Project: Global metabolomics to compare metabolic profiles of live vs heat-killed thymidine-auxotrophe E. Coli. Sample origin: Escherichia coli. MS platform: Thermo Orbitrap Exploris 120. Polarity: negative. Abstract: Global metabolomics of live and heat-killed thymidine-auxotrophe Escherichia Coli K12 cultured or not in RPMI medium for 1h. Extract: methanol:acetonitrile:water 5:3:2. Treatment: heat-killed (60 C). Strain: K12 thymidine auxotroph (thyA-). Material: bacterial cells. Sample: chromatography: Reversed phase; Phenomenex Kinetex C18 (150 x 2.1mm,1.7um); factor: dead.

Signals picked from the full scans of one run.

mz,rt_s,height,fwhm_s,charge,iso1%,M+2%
116.929,122,9.2e6,2,-,-,-
453.271,122,6.6e6,13,1,23,9
470.261,122,2.3e6,5,-,-,-
771.339,122,2.0e6,1,1,38,-
443.142,122,1.8e6,6,1,26,-
446.170,122,1.5e6,4,1,13,-
111.297,122,1.5e6,2,-,-,-
341.044,122,1.2e6,3,-,-,-
117.929,122,1.1e6,5,-,-,-
443.196,122,1.1e6,11,-,-,-
428.172,122,9.7e5,2,-,-,-
397.255,122,9.3e5,1,-,-,-
629.328,122,9.2e5,2,2,80,-
714.508,122,8.1e5,17,-,-,-
347.094,122,7.7e5,11,-,-,-
365.164,122,8.4e6,13,1,12,4
346.177,122,2.1e6,1,-,-,-
642.336,122,1.9e6,2,2,79,-
436.241,122,1.9e6,2,2,29,-
521.220,122,1.3e6,4,-,-,-
377.299,122,1.2e6,6,-,-,-
285.207,122,1.0e6,1,-,-,-
92.928,122,8.2e5,4,-,-,-
419.151,123,8.0e6,17,1,15,-
381.232,123,6.0e6,1,1,17,-
145.963,123,2.3e6,5,-,-,-
80.917,123,1.2e6,10,-,-,-
479.118,123,9.2e5,5,1,27,68
417.210,123,8.6e5,2,1,27,-
497.129,123,7.6e5,3,-,-,-
449.249,123,2.7e6,2,2,54,-
383.175,123,1.6e6,6,1,15,-
371.138,123,1.5e6,7,-,-,-
243.197,123,1.2e6,2,-,-,-
485.091,123,1.2e6,3,-,-,-
321.211,123,8.7e5,1,-,-,-
202.079,123,4.9e6,12,-,-,-
425.258,123,2.4e6,1,1,22,-
511.304,123,1.3e6,2,1,22,-
239.129,124,1.5e6,1,-,-,-
429.180,124,2.3e6,6,-,-,-
469.283,124,1.9e6,2,1,27,-
357.123,124,1.7e6,10,1,15,-
689.496,124,1.1e6,14,-,-,-
134.895,124,1.2e7,2,-,-,-
456.257,124,8.1e5,2,2,63,-
366.163,125,1.1e6,13,-,-,-
157.123,125,6.2e6,1,-,-,-
688.492,125,2.5e6,19,-,-,-
543.297,125,8.0e5,2,-,-,-
157.123,126,1.4e7,1,-,-,-
424.247,126,1.2e7,2,1,21,4
487.419,126,4.8e6,1,1,29,-
145.963,126,2.3e6,2,-,-,-
463.328,126,1.6e6,1,1,29,-
80.917,126,1.3e6,8,-,-,-
550.188,126,1.5e6,4,-,-,-
473.218,126,8.2e5,2,1,22,-
255.197,127,2.1e6,2,1,17,-
253.217,127,8.3e5,3,-,-,-
211.134,127,4.1e6,2,1,14,-
508.221,127,8.9e5,5,1,30,-
283.264,128,1.1e6,27,-,-,-
313.239,128,1.0e6,2,1,20,-
126.965,128,8.3e5,39,-,-,-
450.263,128,1.0e8,4,1,22,3
858.535,128,1.7e6,5,1,73,21
389.273,128,1.2e6,12,-,-,-
134.895,128,7.9e6,1,-,-,-
901.533,128,5.2e6,2,1,44,14
315.254,129,1.1e7,2,1,20,-
257.176,129,1.7e7,2,1,16,-
587.471,129,3.8e6,2,1,40,-
563.381,129,1.3e6,2,1,34,-
243.197,129,8.3e5,2,-,-,-
428.874,129,7.8e5,2,-,-,-
171.139,130,6.0e6,1,-,-,-
468.290,130,3.3e6,19,-,-,-
421.149,130,2.6e6,12,-,-,-
136.892,130,4.2e6,12,-,-,-
467.232,130,7.7e5,17,-,-,-
375.294,131,7.2e7,19,1,20,2
351.203,131,2.2e7,16,-,-,-
116.929,131,4.8e6,2,-,-,-
313.079,131,2.8e6,1,-,-,-
520.394,131,2.8e6,12,-,-,-
688.581,131,1.1e6,14,-,-,-
352.202,131,1.0e6,13,-,-,-
347.262,131,8.7e5,13,1,20,-
171.139,131,1.6e7,2,1,12,-
501.435,131,5.1e6,2,1,36,5
477.344,131,2.2e6,2,1,26,-
438.263,131,7.9e5,2,1,32,-
377.290,132,2.5e6,17,-,-,-
389.331,132,9.2e5,9,-,-,-
305.197,132,3.7e7,12,1,12,2
306.197,132,2.5e6,13,1,22,16
535.403,132,1.0e6,11,-,-,-
425.185,132,6.4e6,12,1,20,4
361.278,132,4.0e6,12,-,-,-
411.170,132,3.4e6,15,1,19,-
271.228,132,2.3e6,3,1,21,-
522.237,132,7.6e5,3,1,34,-
464.278,132,9.9e7,4,1,24,3
365.218,132,4.3e7,13,-,-,-
519.391,132,8.6e6,13,-,-,-
391.315,132,7.6e6,15,-,-,-
407.266,132,3.4e6,20,-,-,-
929.564,132,3.3e6,2,1,41,20
352.206,132,2.8e6,15,-,-,-
687.579,132,2.2e6,14,-,-,-
564.204,132,1.3e6,5,-,-,-
451.291,132,1.1e6,15,-,-,-
579.358,132,9.5e5,12,-,-,-
267.233,132,9.1e5,3,-,-,-
327.254,132,8.4e5,2,-,-,-
653.358,132,8.2e5,9,1,47,-
233.061,133,1.8e6,2,1,21,-
78.919,133,1.2e6,25,-,-,-
367.223,133,9.2e5,11,-,-,-
134.895,133,1.4e7,10,-,-,-
389.309,133,3.0e8,17,1,23,5
533.406,133,2.0e7,14,1,34,-
367.215,133,2.8e6,10,-,-,-
403.289,133,2.2e6,13,-,-,-
417.341,133,1.6e6,12,1,30,-
611.402,133,1.3e6,9,-,-,-
391.289,133,1.2e6,15,-,-,-
97.328,133,9.3e5,8,-,-,-
313.238,133,8.0e5,2,-,-,-
467.287,134,1.4e7,21,-,-,-
366.222,134,6.4e6,10,-,-,-
449.295,134,2.9e6,12,1,28,-
307.194,134,2.5e6,13,-,-,-
145.963,134,2.1e6,5,-,-,-
593.373,134,1.9e6,11,-,-,-
617.482,134,1.5e6,12,-,-,-
80.917,134,1.3e6,10,-,-,-
405.304,134,9.3e5,12,-,-,-
474.388,134,9.2e5,9,-,-,-
310.099,134,7.6e5,1,-,-,-
269.212,134,1.1e6,4,-,-,-
702.597,134,2.7e6,13,-,-,-
392.317,134,7.9e5,13,-,-,-
136.892,135,4.0e6,5,-,-,-
135.895,135,1.6e6,39,-,-,-
465.307,135,1.4e6,14,1,31,-
917.564,135,1.0e6,2,1,58,-
329.288,135,1.1e6,17,-,-,-
701.594,135,5.5e6,13,-,-,-
473.385,135,3.0e6,12,-,-,-
872.551,135,1.9e6,5,1,56,-
535.413,135,1.2e6,9,-,-,-
389.292,135,2.2e6,14,-,-,-
433.167,135,7.7e5,11,1,17,48
202.079,136,5.1e6,3,1,17,-
116.929,136,1.4e7,4,-,-,-
185.155,137,1.7e6,2,-,-,-
515.450,137,7.6e5,2,1,35,-
478.294,137,4.1e7,5,1,25,3
886.567,137,1.1e6,6,1,45,-
297.244,137,1.1e6,2,1,18,-
905.564,138,1.2e6,2,-,-,-
452.278,138,4.6e7,4,1,24,3
860.551,138,1.5e6,4,1,45,-
437.128,138,8.3e5,2,-,-,-
345.168,138,8.2e5,14,-,-,-
116.929,138,1.4e7,1,-,-,-
117.929,138,2.0e6,5,-,-,-
931.580,138,1.1e6,3,-,-,-
165.041,139,1.3e6,1,-,-,-
158.939,139,9.3e5,6,-,-,-
342.178,139,4.2e6,16,-,-,-
297.153,139,7.7e5,21,-,-,-
339.200,140,8.0e5,81,-,-,-
116.929,141,1.5e7,3,-,-,-
202.079,141,4.5e6,5,-,-,-
311.169,141,1.5e6,79,-,-,-
145.963,141,2.2e6,5,-,-,-
381.260,141,1.2e6,22,-,-,-
78.919,141,1.2e6,23,-,-,-
341.174,141,3.7e7,16,-,-,-
343.171,141,1.5e7,16,-,-,-
740.636,141,2.8e6,43,-,-,-
665.440,141,2.4e6,2,1,36,-
342.173,141,1.6e6,13,-,-,-
325.184,141,1.4e6,79,1,22,-
403.138,141,1.1e6,15,-,-,-
563.248,141,8.9e5,14,1,31,-
397.255,142,1.4e6,26,-,-,-
265.148,142,8.4e5,49,-,-,-
205.160,142,9.2e5,1,-,-,-
691.456,142,4.4e6,2,1,39,10
202.079,142,3.8e6,2,-,-,-
199.170,143,2.4e6,2,1,14,-
529.466,143,1.5e6,2,1,34,-
271.228,143,1.3e6,2,1,16,-
717.471,143,2.8e6,2,1,37,10
344.175,143,1.7e6,16,-,-,-
401.141,143,2.4e6,18,1,16,-
739.632,144,1.5e6,21,-,-,-
379.244,144,1.1e6,17,-,-,-
158.939,144,1.1e6,6,-,-,-
491.191,144,8.2e5,12,1,26,44
441.263,144,4.6e6,38,1,22,-
734.615,144,2.5e6,39,1,70,-
733.612,144,8.9e5,21,-,-,-
116.929,144,1.3e7,2,-,-,-
337.143,144,2.1e6,2,1,12,38
367.269,144,1.5e6,9,-,-,-
443.242,145,4.2e7,32,1,19,39
736.622,145,4.2e6,21,-,-,-
589.336,145,2.9e6,83,-,-,-
536.381,145,1.3e6,69,-,-,-
447.235,145,9.2e5,18,-,-,-
738.629,145,5.0e6,21,-,-,-
732.609,145,1.3e6,16,-,-,-
136.892,146,2.5e6,2,-,-,-
116.929,146,1.3e7,3,-,-,-
457.258,146,1.1e6,31,-,-,-
737.625,146,2.1e6,41,-,-,-
521.219,146,1.3e6,21,-,-,-
492.310,148,8.0e6,4,1,27,4
515.282,148,1.1e6,52,-,-,-
116.929,149,1.2e7,5,-,-,-
337.234,149,8.3e5,36,-,-,-
80.917,149,1.2e6,16,-,-,-
705.471,149,9.5e5,4,1,41,-
202.079,149,3.8e6,57,-,-,-
590.338,149,1.2e6,82,-,-,-
731.487,150,8.4e5,2,1,53,12
365.279,151,8.6e5,8,-,-,-
369.268,151,8.2e5,6,-,-,-
564.344,151,2.2e6,2,1,32,-
600.321,151,8.6e5,1,1,40,-
367.269,152,1.7e6,11,-,-,-
365.251,152,7.9e5,9,-,-,-
145.963,152,2.4e6,8,-,-,-
117.929,152,1.3e6,13,-,-,-
693.471,153,1.6e7,2,1,39,9
79.943,153,7.7e5,1,-,-,-
116.929,154,1.1e7,3,-,-,-
719.487,154,7.5e7,2,1,44,10
79.943,154,4.0e6,1,-,-,-
80.055,154,1.6e6,1,-,-,-
365.250,154,7.6e5,7,-,-,-
745.503,154,9.7e6,2,1,45,13
145.963,155,2.3e6,3,-,-,-
136.892,155,3.1e6,3,-,-,-
367.262,155,4.3e7,84,-,-,-
136.892,156,2.7e6,1,-,-,-
369.268,157,8.3e5,7,-,-,-
145.963,157,2.4e6,2,-,-,-
503.209,157,1.2e6,35,-,-,-
116.929,158,1.0e7,4,-,-,-
158.939,158,1.3e6,15,-,-,-
487.268,158,8.6e5,79,-,-,-
227.202,158,5.9e6,2,1,14,-
557.497,158,2.2e6,2,1,33,-
367.269,159,1.7e6,7,-,-,-
365.265,160,1.1e8,81,-,-,-
368.265,160,8.1e6,83,-,-,-
716.524,160,1.3e6,20,1,52,-
366.268,161,2.3e7,81,-,-,-
253.217,161,2.2e7,2,1,18,1
583.513,161,5.4e6,2,1,34,6
349.205,161,8.6e5,2,-,-,-
136.892,161,4.0e6,3,-,-,-
393.296,161,1.0e6,80,1,35,-
116.929,161,1.0e7,2,-,-,-
369.268,162,8.1e5,6,-,-,-
367.269,163,1.9e6,5,-,-,-
75.284,163,1.0e6,16,-,-,-
75.284,165,9.7e5,2,-,-,-
145.963,165,2.2e6,4,-,-,-
78.919,165,1.2e6,17,-,-,-
733.503,167,1.9e7,3,1,43,11
81.501,167,9.0e5,2,-,-,-
136.892,167,2.6e6,2,-,-,-
116.929,167,1.0e7,3,-,-,-
80.917,168,1.2e6,12,-,-,-
759.518,168,8.4e5,3,1,42,-
145.963,168,2.2e6,3,-,-,-
75.284,168,1.1e6,2,-,-,-
241.217,169,1.0e6,2,-,-,-
365.248,169,1.8e6,3,1,26,45
367.269,169,1.6e6,4,-,-,-
75.284,169,1.2e6,2,-,-,-
117.929,170,1.2e6,11,-,-,-
365.280,171,8.2e5,50,-,-,-
116.929,171,9.7e6,3,-,-,-
145.963,171,2.2e6,2,-,-,-
367.269,171,1.8e6,7,-,-,-
94.925,171,8.1e5,9,-,-,-
92.928,171,1.2e6,12,-,-,-
587.339,172,7.5e6,85,-,-,-
75.284,172,1.4e6,3,-,-,-
145.963,173,2.2e6,1,-,-,-
681.553,173,8.6e5,18,-,-,-
80.917,174,1.4e6,3,-,-,-
721.503,174,1.3e7,3,1,41,11
83.058,174,9.7e5,1,-,-,-
135.895,175,1.3e6,11,-,-,-
747.518,175,3.5e7,3,1,44,11
83.058,175,1.8e6,3,-,-,-
267.233,175,1.8e6,2,1,20,-
75.284,176,1.1e6,2,-,-,-
773.534,176,6.1e6,3,1,44,13
136.892,176,2.3e6,2,-,-,-
116.929,178,9.3e6,4,-,-,-
92.928,178,1.3e6,2,-,-,-
78.919,178,1.2e6,17,-,-,-
145.963,178,2.3e6,4,-,-,-
681.551,179,9.2e5,4,-,-,-
94.925,179,1.4e6,5,-,-,-
367.269,180,1.6e6,8,-,-,-
351.221,181,2.5e6,2,1,16,-
158.939,181,1.5e6,24,-,-,-
401.141,181,9.7e5,45,-,-,-
255.233,181,5.9e7,2,1,18,1
134.895,181,1.3e7,53,-,-,-
585.529,181,6.9e6,3,1,44,7
136.892,181,3.7e6,4,-,-,-
291.210,181,2.2e6,2,1,22,49
511.473,181,1.4e6,2,1,40,-
421.148,181,1.0e6,62,-,-,-
485.271,182,2.0e6,83,-,-,-
481.331,182,7.9e5,82,-,-,-
509.362,182,5.9e7,84,1,33,37
145.963,182,2.1e6,1,-,-,-
135.895,182,1.4e6,18,1,8,-
281.249,183,1.5e7,3,1,18,1
317.225,183,2.7e6,2,1,20,36
145.963,183,2.2e6,4,-,-,-
588.342,184,2.6e6,84,-,-,-
611.544,184,2.1e6,3,1,48,-
367.269,184,1.4e6,6,-,-,-
117.929,185,1.2e6,11,-,-,-
94.925,185,1.3e6,4,-,-,-
681.551,185,1.1e6,10,-,-,-
126.965,186,8.4e5,26,-,-,-
145.963,187,1.9e6,2,-,-,-
75.284,187,1.5e6,12,-,-,-
116.929,188,9.5e6,7,-,-,-
117.929,188,1.2e6,2,-,-,-
153.869,188,7.8e5,28,-,-,-
75.284,189,1.7e6,3,-,-,-
367.269,189,1.5e6,6,-,-,-
342.178,189,1.5e6,50,-,-,-
158.939,189,1.6e6,4,-,-,-
94.925,189,1.5e6,5,-,-,-
681.549,189,9.8e5,8,-,-,-
92.928,189,2.0e6,6,-,-,-
92.928,191,2.2e6,5,-,-,-
153.869,191,7.8e5,22,-,-,-
145.963,192,2.2e6,3,-,-,-
94.925,192,1.3e6,2,-,-,-
80.917,192,1.2e6,18,-,-,-
75.284,192,1.7e6,1,-,-,-
666.239,192,2.6e6,5,1,29,32
136.892,192,2.5e6,3,-,-,-
75.284,194,1.7e6,2,-,-,-
158.939,194,1.6e6,3,-,-,-
94.925,195,1.3e6,4,-,-,-
117.929,195,1.2e6,7,-,-,-
393.278,195,8.5e5,3,1,23,45
136.892,195,2.6e6,2,-,-,-
654.462,195,1.3e6,62,-,-,-
367.269,195,1.2e6,3,-,-,-
569.329,196,4.1e6,77,-,-,-
571.325,196,1.7e6,69,-,-,-
80.917,196,1.2e6,1,-,-,-
343.171,196,5.0e6,50,-,-,-
145.963,196,2.4e6,8,-,-,-
75.284,196,1.8e6,2,-,-,-
655.455,196,1.2e6,58,-,-,-
269.249,196,7.9e5,2,-,-,-
341.174,196,1.2e7,53,-,-,-
158.939,196,1.8e6,12,-,-,-
662.477,196,1.5e6,21,-,-,-
757.524,196,8.6e5,46,-,-,-
136.892,196,2.1e6,3,-,-,-
117.929,197,1.3e6,3,-,-,-
80.917,197,1.1e6,2,-,-,-
94.925,198,1.2e6,3,-,-,-
367.268,198,1.1e6,6,-,-,-
513.365,198,1.0e6,81,1,12,-
761.534,198,5.3e6,4,1,51,13
681.552,198,1.2e6,9,-,-,-
653.459,199,2.7e6,70,-,-,-
80.917,199,1.2e6,2,-,-,-
367.269,200,1.2e6,4,-,-,-
681.548,200,9.6e5,4,-,-,-
512.362,201,7.2e6,84,-,-,-
75.284,201,1.8e6,6,-,-,-
367.268,201,1.1e6,8,-,-,-
723.610,201,8.2e5,28,-,-,-
135.895,202,1.0e6,11,-,-,-
126.965,202,8.0e5,49,-,-,-
116.929,202,1.0e7,13,-,-,-
